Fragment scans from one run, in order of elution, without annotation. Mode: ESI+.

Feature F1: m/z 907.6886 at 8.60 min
mz[179.0021]=26
mz[224.9908]=8
mz[229.0039]=8
mz[307.2140]=14
mz[315.8815]=10
mz[407.1873]=10
mz[433.2962]=55
mz[434.3039]=24
mz[435.2823]=13
mz[474.3336]=7
mz[475.3944]=8
mz[577.3948]=13
mz[579.3932]=10
mz[601.4870]=100
mz[602.4837]=45
mz[603.4722]=16
mz[745.5873]=17
mz[746.5852]=23
mz[747.5890]=8
mz[873.6580]=7
mz[889.7104]=8
mz[890.6976]=10

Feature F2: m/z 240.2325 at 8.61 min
mz[80.9460]=6
mz[189.9980]=16
mz[198.2140]=11
mz[221.1291]=22
mz[240.2309]=100

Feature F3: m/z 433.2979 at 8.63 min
mz[164.9849]=6
mz[165.9909]=4
mz[166.9835]=4
mz[179.0004]=25
mz[180.0042]=8
mz[180.9786]=9
mz[194.9950]=22
mz[196.9733]=13
mz[197.0082]=5
mz[198.9905]=5
mz[206.0048]=4
mz[210.9946]=9
mz[213.0013]=6
mz[214.9832]=6
mz[229.0006]=11
mz[249.0806]=7
mz[263.0854]=3
mz[267.0872]=20
mz[281.1061]=10
mz[299.0851]=5
mz[414.3778]=4
mz[433.2991]=100

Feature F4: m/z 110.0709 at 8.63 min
mz[90.5049]=20
mz[90.5568]=3
mz[92.0511]=16
mz[99.5117]=22
mz[110.0730]=100

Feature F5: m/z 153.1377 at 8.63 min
mz[94.0620]=3
mz[109.0685]=12
mz[126.9777]=5
mz[153.1386]=100

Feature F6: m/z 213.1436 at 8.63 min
mz[109.1029]=18
mz[111.0401]=18
mz[131.0498]=13
mz[172.9534]=14
mz[195.1713]=9
mz[213.1417]=100

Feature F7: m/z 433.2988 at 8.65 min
mz[98.9862]=4
mz[164.9869]=4
mz[165.9850]=5
mz[178.9987]=20
mz[179.9999]=6
mz[180.9868]=4
mz[194.9968]=11
mz[197.0145]=10
mz[198.9840]=3
mz[199.9884]=4
mz[203.0316]=4
mz[206.0052]=4
mz[210.9910]=5
mz[213.0089]=3
mz[215.0075]=4
mz[229.0020]=12
mz[249.0790]=5
mz[267.0835]=7
mz[281.1069]=5
mz[408.2956]=3
mz[430.4584]=3
mz[433.2968]=100

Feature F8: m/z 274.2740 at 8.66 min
mz[88.0650]=9
mz[88.0838]=17
mz[92.0599]=15
mz[124.1106]=12
mz[143.0935]=15
mz[214.0655]=13
mz[216.9739]=9
mz[217.1562]=9
mz[219.2165]=11
mz[230.2438]=7
mz[234.1404]=13
mz[274.2766]=100

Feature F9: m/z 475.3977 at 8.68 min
mz[121.0209]=16
mz[137.0115]=24
mz[153.1670]=12
mz[181.0509]=19
mz[205.1011]=12
mz[206.1175]=15
mz[223.1204]=14
mz[228.9966]=12
mz[253.0402]=17
mz[327.1787]=11
mz[365.1669]=21
mz[375.3643]=12
mz[391.3106]=12
mz[404.2178]=13
mz[421.2308]=16
mz[422.2350]=11
mz[433.2907]=24
mz[453.2943]=15
mz[454.9777]=9
mz[455.4422]=20
mz[459.4470]=10
mz[475.3932]=100

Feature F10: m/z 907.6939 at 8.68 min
mz[164.9873]=15
mz[179.0038]=18
mz[194.9958]=19
mz[213.0086]=12
mz[214.9904]=12
mz[244.0090]=9
mz[254.9991]=11
mz[289.2000]=9
mz[305.1942]=12
mz[307.2118]=22
mz[309.0797]=10
mz[325.0486]=12
mz[393.1765]=11
mz[433.2988]=70
mz[434.2994]=33
mz[601.4938]=100
mz[602.4854]=76
mz[603.4872]=25
mz[663.4760]=9
mz[745.5847]=13
mz[746.6373]=11
mz[889.6793]=12

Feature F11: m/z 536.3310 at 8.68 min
mz[116.9754]=14
mz[179.9954]=12
mz[190.1626]=15
mz[214.0041]=12
mz[235.1641]=13
mz[240.2660]=11
mz[253.0442]=28
mz[281.2874]=30
mz[282.2775]=100
mz[283.3226]=14
mz[299.3190]=17
mz[309.1035]=12
mz[337.0505]=14
mz[365.1621]=29
mz[421.2317]=32
mz[422.2247]=15
mz[477.3011]=54
mz[478.2982]=15
mz[479.2973]=18
mz[494.7505]=15
mz[533.4645]=18
mz[536.3310]=16

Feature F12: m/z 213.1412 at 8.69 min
mz[111.0374]=17
mz[116.1089]=17
mz[127.0325]=15
mz[135.1234]=18
mz[145.0384]=19
mz[177.1551]=20
mz[195.1310]=19
mz[197.1084]=19
mz[213.1397]=100

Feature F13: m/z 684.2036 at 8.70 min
mz[167.1762]=19
mz[203.0942]=20
mz[208.0308]=19
mz[223.0964]=15
mz[225.0436]=25
mz[239.0911]=56
mz[267.0042]=30
mz[295.1080]=23
mz[299.0650]=19
mz[305.2225]=23
mz[313.1118]=16
mz[341.0265]=20
mz[355.0842]=23
mz[356.0705]=26
mz[359.0620]=19
mz[361.0408]=25
mz[429.0845]=34
mz[430.0828]=30
mz[499.1919]=20
mz[593.3661]=17
mz[682.5197]=17
mz[684.2122]=100

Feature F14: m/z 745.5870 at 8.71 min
mz[123.0776]=18
mz[125.0203]=27
mz[173.1091]=23
mz[224.9866]=25
mz[225.9975]=18
mz[230.0036]=22
mz[239.0038]=38
mz[242.0038]=20
mz[252.9808]=25
mz[279.9945]=22
mz[283.1073]=19
mz[304.1428]=19
mz[325.0779]=61
mz[326.0728]=38
mz[340.0898]=36
mz[394.1877]=22
mz[451.2024]=22
mz[494.2630]=22
mz[509.2874]=29
mz[661.6779]=23
mz[678.4920]=24
mz[745.5797]=100

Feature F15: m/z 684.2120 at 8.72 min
mz[188.0971]=21
mz[197.0380]=18
mz[207.0406]=23
mz[225.0542]=20
mz[227.0283]=30
mz[228.0300]=20
mz[283.0486]=21
mz[285.0094]=31
mz[285.9970]=18
mz[324.9846]=31
mz[341.0272]=22
mz[355.0624]=45
mz[359.0320]=39
mz[360.0428]=22
mz[400.9520]=18
mz[401.9688]=20
mz[429.0905]=74
mz[430.1065]=17
mz[475.0384]=18
mz[496.2707]=17
mz[638.5209]=20
mz[684.2064]=100

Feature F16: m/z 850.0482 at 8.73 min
mz[117.0969]=9
mz[184.0861]=9
mz[217.1805]=11
mz[223.9712]=7
mz[264.2767]=9
mz[272.9966]=11
mz[299.9276]=7
mz[347.1730]=8
mz[563.9715]=12
mz[583.9650]=9
mz[596.3787]=11
mz[675.9730]=8
mz[680.3179]=7
mz[808.0007]=100
mz[809.0076]=31
mz[809.1483]=10
mz[846.9304]=9
mz[846.9783]=11
mz[847.5889]=11
mz[847.6815]=12
mz[847.9373]=8
mz[850.0527]=30

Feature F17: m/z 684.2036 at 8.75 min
mz[163.9596]=10
mz[165.0772]=12
mz[221.0831]=50
mz[225.0401]=11
mz[266.9958]=14
mz[295.1131]=12
mz[323.3351]=18
mz[341.0135]=41
mz[343.0093]=15
mz[355.0697]=31
mz[358.0740]=11
mz[359.0291]=12
mz[359.0773]=13
mz[361.0389]=12
mz[377.2510]=20
mz[414.3849]=16
mz[416.2482]=11
mz[429.0993]=27
mz[431.1166]=24
mz[434.8783]=12
mz[681.4564]=12
mz[684.2088]=100

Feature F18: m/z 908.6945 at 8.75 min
mz[164.9840]=8
mz[179.0018]=20
mz[213.0041]=8
mz[239.0072]=15
mz[249.0802]=13
mz[281.1100]=9
mz[307.2126]=15
mz[308.2121]=9
mz[325.0751]=11
mz[433.2996]=59
mz[434.2990]=26
mz[435.2956]=20
mz[474.3232]=8
mz[475.4002]=18
mz[601.4892]=100
mz[602.4873]=49
mz[603.4877]=32
mz[604.4820]=9
mz[745.5766]=29
mz[746.5947]=12
mz[747.5687]=7
mz[889.6880]=8

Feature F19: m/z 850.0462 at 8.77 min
mz[117.0932]=12
mz[175.1423]=10
mz[188.1111]=15
mz[211.9249]=9
mz[240.0013]=8
mz[240.0342]=8
mz[245.9462]=10
mz[317.9405]=9
mz[339.9493]=9
mz[431.9464]=11
mz[563.9635]=14
mz[583.9728]=11
mz[695.9827]=14
mz[794.0815]=10
mz[807.9956]=100
mz[809.0136]=13
mz[810.4646]=10
mz[821.5414]=8
mz[846.9162]=16
mz[847.6703]=13
mz[847.9308]=15
mz[850.0461]=34

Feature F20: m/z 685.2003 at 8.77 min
mz[147.0792]=39
mz[149.0457]=36
mz[207.0352]=42
mz[209.0121]=29
mz[221.0849]=67
mz[223.0688]=25
mz[225.0310]=25
mz[226.0505]=26
mz[281.0557]=26
mz[341.0201]=77
mz[343.0220]=23
mz[355.0739]=34
mz[363.0211]=22
mz[400.9930]=59
mz[401.9887]=35
mz[429.0872]=100
mz[447.4125]=22
mz[621.4142]=23
mz[651.1279]=25
mz[682.9172]=25
mz[683.5501]=38
mz[685.2037]=96

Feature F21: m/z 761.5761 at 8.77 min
mz[101.0738]=18
mz[178.9942]=23
mz[181.0021]=17
mz[213.0029]=17
mz[224.9948]=19
mz[236.9883]=17
mz[239.0047]=100
mz[240.0007]=38
mz[255.0052]=44
mz[266.2416]=17
mz[407.1852]=20
mz[424.1792]=24
mz[441.1963]=28
mz[509.2946]=49
mz[510.2986]=43
mz[601.4859]=63
mz[602.4853]=44
mz[677.4877]=39
mz[679.4813]=24
mz[743.5372]=17
mz[744.5280]=17
mz[759.5670]=20

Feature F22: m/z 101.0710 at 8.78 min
mz[85.0350]=11
mz[101.0710]=100

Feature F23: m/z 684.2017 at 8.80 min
mz[101.0613]=56
mz[137.1038]=45
mz[209.0321]=42
mz[221.0815]=43
mz[228.1257]=49
mz[236.9522]=40
mz[238.9733]=44
mz[253.0288]=29
mz[267.0034]=29
mz[333.9035]=31
mz[341.0370]=39
mz[360.0396]=43
mz[361.0271]=64
mz[400.9886]=71
mz[430.0845]=93
mz[431.0898]=53
mz[445.1325]=32
mz[560.4541]=43
mz[629.6440]=44
mz[651.1302]=34
mz[681.6782]=28
mz[684.2099]=100

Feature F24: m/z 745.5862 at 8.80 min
mz[184.0739]=35
mz[224.9877]=50
mz[238.9727]=45
mz[239.0023]=100
mz[244.1702]=42
mz[255.0127]=57
mz[256.9780]=49
mz[281.0535]=83
mz[299.0616]=68
mz[300.0529]=39
mz[309.0780]=46
mz[325.0763]=51
mz[326.9680]=40
mz[409.1725]=35
mz[411.1816]=44
mz[430.0941]=46
mz[431.0958]=61
mz[579.3735]=46
mz[663.4524]=40
mz[677.4832]=44
mz[742.6803]=34
mz[745.5809]=87

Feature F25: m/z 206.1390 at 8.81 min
mz[76.0708]=17
mz[111.0891]=15
mz[125.0702]=26
mz[165.1113]=6
mz[206.1365]=100

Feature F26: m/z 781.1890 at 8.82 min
mz[97.1026]=17
mz[164.9904]=16
mz[177.1248]=16
mz[201.1651]=13
mz[207.0359]=13
mz[215.9858]=22
mz[223.0596]=15
mz[233.9713]=13
mz[281.0465]=14
mz[372.1032]=13
mz[390.9403]=16
mz[446.0994]=15
mz[447.1476]=14
mz[489.3609]=13
mz[499.3578]=18
mz[504.1112]=23
mz[533.3765]=12
mz[596.1807]=13
mz[693.9916]=40
mz[697.5557]=12
mz[778.0776]=23
mz[781.1989]=100

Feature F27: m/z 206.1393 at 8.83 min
mz[102.0615]=16
mz[121.0726]=10
mz[161.0709]=11
mz[162.0904]=10
mz[163.9623]=10
mz[165.1130]=6
mz[166.1078]=16
mz[188.1192]=11
mz[189.1200]=9
mz[189.1361]=8
mz[190.1120]=12
mz[206.1417]=100

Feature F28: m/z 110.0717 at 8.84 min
mz[109.0755]=74
mz[110.0696]=100

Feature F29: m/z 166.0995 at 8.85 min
mz[123.0968]=11
mz[124.1124]=11
mz[139.0842]=13
mz[152.0431]=12
mz[166.0989]=100

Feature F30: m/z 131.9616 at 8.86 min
mz[86.0986]=48
mz[121.9661]=100
mz[126.9669]=26

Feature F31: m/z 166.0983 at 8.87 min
mz[121.0740]=36
mz[125.0728]=72
mz[148.0906]=29
mz[166.1009]=100

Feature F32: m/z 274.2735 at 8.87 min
mz[126.0642]=5
mz[274.2738]=100

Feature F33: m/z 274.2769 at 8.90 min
mz[214.1184]=5
mz[274.2764]=100

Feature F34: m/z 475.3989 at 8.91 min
mz[121.0127]=36
mz[153.0084]=15
mz[194.9948]=8
mz[223.1169]=11
mz[319.1975]=11
mz[391.2911]=12
mz[393.3041]=12
mz[436.3235]=8
mz[457.3763]=4
mz[472.4020]=9
mz[473.1205]=8
mz[473.3241]=7
mz[473.3704]=8
mz[475.3948]=100

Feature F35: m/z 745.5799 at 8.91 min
mz[110.0684]=34
mz[211.1454]=30
mz[224.9866]=80
mz[238.9792]=42
mz[239.0046]=89
mz[240.9814]=96
mz[252.9840]=31
mz[255.0015]=65
mz[255.9609]=31
mz[257.9850]=44
mz[270.9912]=88
mz[299.0632]=53
mz[309.0821]=75
mz[323.1017]=33
mz[325.0888]=52
mz[339.1000]=52
mz[341.1257]=41
mz[492.5050]=36
mz[509.2968]=82
mz[742.5858]=29
mz[743.6365]=30
mz[745.5910]=100

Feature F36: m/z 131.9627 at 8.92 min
mz[103.9587]=23
mz[121.9650]=100
mz[123.9643]=15
mz[131.9631]=80

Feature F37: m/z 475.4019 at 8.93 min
mz[121.0102]=65
mz[138.9837]=28
mz[153.0020]=48
mz[171.0133]=100
mz[178.9957]=31
mz[182.2054]=60
mz[221.0943]=78
mz[239.1173]=62
mz[284.3230]=65
mz[291.6876]=16
mz[340.1637]=71
mz[364.1812]=70
mz[377.3259]=27
mz[399.3992]=20
mz[419.2110]=43
mz[421.3797]=65
mz[433.3003]=43
mz[455.4528]=46
mz[457.3975]=36
mz[473.3427]=55
mz[473.5005]=36

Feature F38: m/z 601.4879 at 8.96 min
mz[162.9646]=5
mz[164.9836]=11
mz[179.0004]=15
mz[180.0024]=4
mz[180.9825]=12
mz[180.9963]=13
mz[194.9964]=11
mz[195.9946]=3
mz[197.0114]=11
mz[198.9916]=5
mz[199.9916]=4
mz[210.9912]=6
mz[213.0063]=8
mz[214.0113]=3
mz[229.0029]=10
mz[249.0789]=4
mz[267.0900]=4
mz[281.1017]=9
mz[283.0717]=3
mz[301.0970]=3
mz[308.1222]=3
mz[601.4849]=100

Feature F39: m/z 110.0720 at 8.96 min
mz[97.9546]=7
mz[110.0703]=100

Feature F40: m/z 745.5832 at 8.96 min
mz[137.1112]=20
mz[146.1112]=19
mz[224.9858]=88
mz[239.0034]=39
mz[240.0019]=31
mz[240.9867]=17
mz[254.9626]=19
mz[313.0584]=21
mz[325.0743]=24
mz[341.1041]=16
mz[389.2380]=21
mz[394.1757]=33
mz[425.2484]=19
mz[511.3071]=23
mz[561.3829]=18
mz[579.3748]=30
mz[592.4051]=17
mz[646.4865]=18
mz[679.5059]=19
mz[742.6491]=23
mz[743.6547]=26
mz[745.5827]=100

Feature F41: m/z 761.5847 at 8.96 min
mz[239.0053]=100
mz[240.0011]=23
mz[254.9648]=20
mz[254.9968]=25
mz[270.9936]=25
mz[274.9909]=22
mz[323.0488]=18
mz[339.0938]=23
mz[341.0822]=30
mz[342.0860]=25
mz[425.1989]=21
mz[433.2984]=33
mz[479.3674]=18
mz[491.2843]=24
mz[509.3014]=94
mz[511.3026]=25
mz[601.4765]=49
mz[602.4838]=26
mz[677.4755]=75
mz[678.4929]=34
mz[743.5852]=22
mz[757.5356]=18

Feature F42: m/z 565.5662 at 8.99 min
mz[139.1294]=11
mz[236.2368]=7
mz[252.2672]=9
mz[265.2657]=9
mz[268.2688]=7
mz[281.2964]=24
mz[282.2777]=84
mz[283.2822]=16
mz[299.3040]=18
mz[309.3256]=22
mz[310.3062]=56
mz[311.3055]=20
mz[325.3206]=12
mz[327.3366]=8
mz[329.3543]=10
mz[443.0278]=7
mz[493.8229]=7
mz[500.2000]=11
mz[548.5409]=8
mz[549.5496]=15
mz[563.4189]=8
mz[565.5709]=100

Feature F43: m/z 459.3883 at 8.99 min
mz[85.1035]=22
mz[86.1041]=24
mz[121.1009]=31
mz[137.0108]=31
mz[149.1338]=10
mz[165.1159]=23
mz[167.0647]=25
mz[167.9521]=10
mz[169.2005]=37
mz[171.0142]=28
mz[177.1687]=32
mz[232.9016]=26
mz[241.1997]=24
mz[242.2218]=22
mz[273.1943]=36
mz[274.2120]=17
mz[289.2840]=12
mz[352.3134]=15
mz[441.2339]=14
mz[441.3191]=21
mz[457.3123]=17
mz[459.3903]=100

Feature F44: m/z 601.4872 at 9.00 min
mz[164.9863]=12
mz[179.0019]=24
mz[180.0004]=5
mz[180.9772]=7
mz[181.9778]=6
mz[182.9971]=4
mz[194.9968]=19
mz[195.0257]=3
mz[197.0141]=10
mz[198.9866]=4
mz[210.9876]=11
mz[212.9981]=7
mz[214.9888]=7
mz[216.9780]=3
mz[228.9990]=8
mz[249.0825]=5
mz[267.0843]=4
mz[281.1047]=9
mz[283.0823]=6
mz[299.0720]=5
mz[599.4910]=3
mz[601.4846]=100

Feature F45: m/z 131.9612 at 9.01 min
mz[103.8939]=10
mz[103.9554]=9
mz[110.0117]=6
mz[121.9652]=100
mz[131.9599]=25

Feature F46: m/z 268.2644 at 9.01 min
mz[111.1166]=7
mz[165.1084]=19
mz[181.0865]=13
mz[193.2019]=13
mz[226.2480]=34
mz[227.1221]=15
mz[251.2162]=14
mz[268.2622]=100

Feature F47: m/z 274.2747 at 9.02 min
mz[229.1331]=100
mz[233.1330]=74
mz[234.0978]=92
mz[257.1013]=32

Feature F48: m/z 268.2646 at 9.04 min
mz[128.0690]=48
mz[180.0944]=22
mz[211.2016]=32
mz[224.2364]=24
mz[228.0194]=17
mz[249.2524]=35
mz[251.2013]=38
mz[268.2627]=100

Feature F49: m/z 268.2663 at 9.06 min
mz[85.1018]=20
mz[139.1447]=7
mz[209.2162]=18
mz[226.2480]=4
mz[243.9947]=24
mz[251.2084]=25
mz[268.2625]=100

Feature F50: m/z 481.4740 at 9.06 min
mz[97.0993]=18
mz[167.1777]=17
mz[183.0420]=18
mz[185.1149]=15
mz[185.1829]=23
mz[211.2000]=14
mz[226.2141]=34
mz[253.2554]=17
mz[254.2528]=16
mz[255.2443]=16
mz[282.2773]=42
mz[299.3002]=17
mz[321.0672]=22
mz[323.2746]=14
mz[349.2687]=19
mz[388.3923]=17
mz[414.0738]=18
mz[438.4041]=16
mz[444.2577]=17
mz[465.3271]=14
mz[479.2814]=24
mz[481.4707]=100

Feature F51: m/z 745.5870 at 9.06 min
mz[224.9865]=55
mz[226.9839]=13
mz[238.9684]=40
mz[239.0062]=53
mz[240.0007]=20
mz[240.9780]=30
mz[240.9989]=20
mz[242.9926]=28
mz[272.0112]=14
mz[284.9955]=16
mz[309.0804]=25
mz[309.2302]=20
mz[394.1676]=15
mz[409.2343]=16
mz[423.1826]=13
mz[493.2985]=17
mz[499.2806]=21
mz[593.3666]=15
mz[664.0472]=13
mz[729.6113]=15
mz[743.6430]=18
mz[745.5762]=100

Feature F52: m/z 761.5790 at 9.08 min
mz[163.1020]=26
mz[224.9872]=25
mz[225.9859]=24
mz[239.0013]=100
mz[240.0029]=35
mz[241.0012]=24
mz[254.9986]=92
mz[257.0053]=24
mz[323.0981]=23
mz[339.0898]=45
mz[341.1041]=25
mz[407.2051]=26
mz[433.2932]=32
mz[491.2808]=24
mz[493.2926]=22
mz[509.2957]=64
mz[510.2919]=39
mz[601.4805]=87
mz[602.4832]=57
mz[677.4857]=87
mz[679.4757]=25
mz[759.5540]=22

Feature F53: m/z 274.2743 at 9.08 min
mz[101.0701]=15
mz[124.0855]=6
mz[149.0845]=14
mz[162.8945]=3
mz[197.1926]=10
mz[204.1754]=9
mz[257.2599]=2
mz[274.2707]=100

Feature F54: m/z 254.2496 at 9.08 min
mz[156.0619]=40
mz[177.1637]=46
mz[181.1452]=51
mz[208.1395]=43
mz[212.2342]=100
mz[214.1334]=35
mz[227.1560]=52
mz[237.2166]=43

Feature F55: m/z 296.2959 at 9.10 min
mz[97.1022]=17
mz[216.1268]=16
mz[238.0923]=11
mz[256.2560]=10
mz[280.2292]=27
mz[294.2745]=12
mz[296.2946]=100

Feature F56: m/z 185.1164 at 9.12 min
mz[115.0715]=34
mz[117.0688]=27
mz[143.9579]=31
mz[163.9807]=32
mz[185.1160]=100

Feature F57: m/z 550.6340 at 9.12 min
mz[198.1834]=6
mz[227.0408]=5
mz[230.0039]=5
mz[296.2493]=6
mz[297.3401]=3
mz[298.3421]=1
mz[299.3362]=7
mz[311.3069]=2
mz[494.4507]=3
mz[512.2801]=7
mz[533.4471]=3
mz[547.0760]=3
mz[547.3464]=5
mz[548.9482]=3
mz[550.6302]=100

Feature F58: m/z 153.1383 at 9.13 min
mz[111.0666]=9
mz[153.1379]=100

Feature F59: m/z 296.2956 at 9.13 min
mz[197.1159]=46
mz[249.2223]=97
mz[254.2828]=85
mz[256.2677]=100
mz[269.1846]=77

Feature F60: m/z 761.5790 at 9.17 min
mz[179.0013]=23
mz[215.0940]=18
mz[239.0055]=63
mz[240.0012]=55
mz[254.9968]=51
mz[255.9935]=19
mz[270.9920]=19
mz[339.0888]=20
mz[407.1814]=17
mz[423.1780]=20
mz[425.2089]=22
mz[427.2122]=35
mz[433.2681]=21
mz[509.2986]=55
mz[510.2957]=48
mz[512.2893]=21
mz[533.3794]=16
mz[601.4800]=19
mz[677.4830]=100
mz[678.4937]=28
mz[743.5771]=33
mz[759.6182]=24

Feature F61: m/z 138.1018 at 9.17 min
mz[137.0708]=24
mz[137.1102]=59
mz[138.0655]=4
mz[138.1000]=100

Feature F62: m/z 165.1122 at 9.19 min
mz[84.0460]=81
mz[105.0464]=91
mz[124.0834]=100
mz[146.0702]=85
mz[149.0557]=89

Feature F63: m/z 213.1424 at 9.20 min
mz[97.0996]=12
mz[111.0365]=17
mz[127.0312]=22
mz[145.0449]=22
mz[154.0482]=22
mz[170.1262]=16
mz[172.1035]=11
mz[195.1331]=18
mz[197.1133]=19
mz[213.1434]=100

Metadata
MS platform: maXis
This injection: method: C18 reverse phase, ESI positive, maXis; run type: blank
Data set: Children Saliva
Keywords: Saliva Childhood Caries Health
MassIVE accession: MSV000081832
